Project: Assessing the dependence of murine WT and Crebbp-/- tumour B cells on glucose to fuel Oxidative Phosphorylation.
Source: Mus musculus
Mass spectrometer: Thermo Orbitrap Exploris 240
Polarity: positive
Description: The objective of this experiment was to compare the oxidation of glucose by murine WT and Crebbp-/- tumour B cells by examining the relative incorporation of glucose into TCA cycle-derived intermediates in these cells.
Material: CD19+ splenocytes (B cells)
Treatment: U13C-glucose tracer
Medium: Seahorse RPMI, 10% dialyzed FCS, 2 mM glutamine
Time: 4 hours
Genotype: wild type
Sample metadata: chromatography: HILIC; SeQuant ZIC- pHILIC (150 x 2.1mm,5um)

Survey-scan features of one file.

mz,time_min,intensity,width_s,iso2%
212.084,8.73,8.8e4,10,-
231.098,8.74,1.7e5,9,-
588.234,8.74,5.0e4,19,-
100.074,8.74,4.6e4,52,-
212.099,8.76,7.2e5,8,-
275.091,8.76,1.1e5,29,-
274.057,8.76,8.5e4,24,-
335.158,8.76,6.9e4,31,-
434.039,8.76,5.5e4,29,-
377.146,8.77,9.5e4,18,-
96.957,8.77,7.5e4,27,-
467.147,8.77,5.3e4,16,-
399.145,8.79,5.2e5,26,5
212.034,8.79,9.8e4,28,-
325.043,8.79,6.5e4,7,-
296.052,8.79,5.1e4,21,-
291.069,8.81,1.6e5,28,-
166.975,8.81,7.8e4,29,-
503.230,8.81,4.8e4,31,-
191.066,8.81,4.7e4,9,-
404.162,8.82,1.2e5,26,-
582.273,8.82,1.1e5,31,-
512.235,8.82,7.1e4,33,-
397.686,8.82,6.6e4,35,-
283.227,8.82,4.4e4,35,-
636.092,8.84,7.9e4,7,-
631.135,8.84,4.9e4,7,-
372.190,8.84,4.6e4,17,-
616.288,8.84,4.3e4,35,-
241.031,8.85,3.9e5,10,-
608.089,8.85,2.0e5,8,16
614.109,8.85,1.8e5,9,-
92.071,8.85,1.1e5,47,-
263.013,8.85,1.1e5,12,-
600.284,8.85,1.1e5,34,-
613.106,8.85,9.0e4,9,-
162.929,8.85,7.5e4,26,-
630.071,8.85,7.3e4,8,-
652.054,8.85,4.5e4,7,-
461.130,8.85,4.4e4,20,-
97.991,8.87,2.3e5,40,-
212.044,8.87,7.0e4,9,-
619.126,8.87,5.9e4,10,-
635.088,8.87,4.4e4,7,-
194.085,8.89,8.9e5,12,-
186.124,8.89,4.4e5,210,-
159.088,8.89,1.8e5,8,-
139.018,8.89,1.5e5,39,-
406.203,8.89,1.4e5,31,-
198.124,8.89,8.9e4,151,-
208.170,8.89,4.4e4,120,-
123.040,8.90,2.0e5,38,-
502.728,8.90,9.9e4,32,-
397.184,8.92,1.6e5,33,-
241.049,8.92,1.5e5,8,-
406.691,8.92,1.3e5,33,-
290.035,8.92,1.2e5,28,-
137.984,8.92,4.3e4,24,-
95.061,8.93,1.1e6,4,-
405.200,8.93,6.0e5,32,-
128.954,8.93,9.1e4,28,-
174.112,8.93,4.5e4,72,-
472.001,8.95,6.4e4,9,-
356.006,8.95,5.5e4,23,-
263.031,8.95,4.6e4,6,-
450.019,8.97,2.0e5,9,-
256.059,8.97,1.0e5,28,-
263.146,8.97,6.4e4,58,-
455.036,8.97,4.6e4,9,-
428.037,8.98,7.6e5,20,6
433.054,8.98,2.2e5,18,-
308.197,8.98,4.3e4,177,-
252.049,9.00,8.0e4,9,-
212.088,9.01,3.3e5,51,-
241.986,9.01,1.3e5,9,-
397.078,9.01,8.1e4,8,-
219.966,9.01,7.3e4,8,-
375.096,9.03,3.1e5,8,-
185.990,9.03,2.9e5,8,-
205.022,9.03,9.3e4,8,-
263.968,9.03,5.1e4,6,-
348.991,9.03,4.8e4,7,-
260.992,9.03,4.7e4,7,-
386.976,9.03,4.4e4,6,-
241.948,9.03,4.3e4,6,-
212.090,9.05,4.1e5,10,-
221.000,9.05,2.1e5,8,-
516.115,9.05,1.6e5,8,-
462.012,9.05,1.3e5,6,-
120.966,9.05,7.9e4,28,-
391.061,9.05,6.5e4,9,-
207.972,9.05,6.4e4,9,-
207.107,9.05,5.5e4,12,-
538.098,9.05,5.2e4,6,-
262.026,9.05,5.0e4,5,-
164.008,9.06,7.7e5,10,-
424.065,9.06,7.2e5,7,-
461.139,9.06,1.9e5,10,-
364.994,9.06,1.7e5,7,-
656.253,9.06,1.6e5,9,-
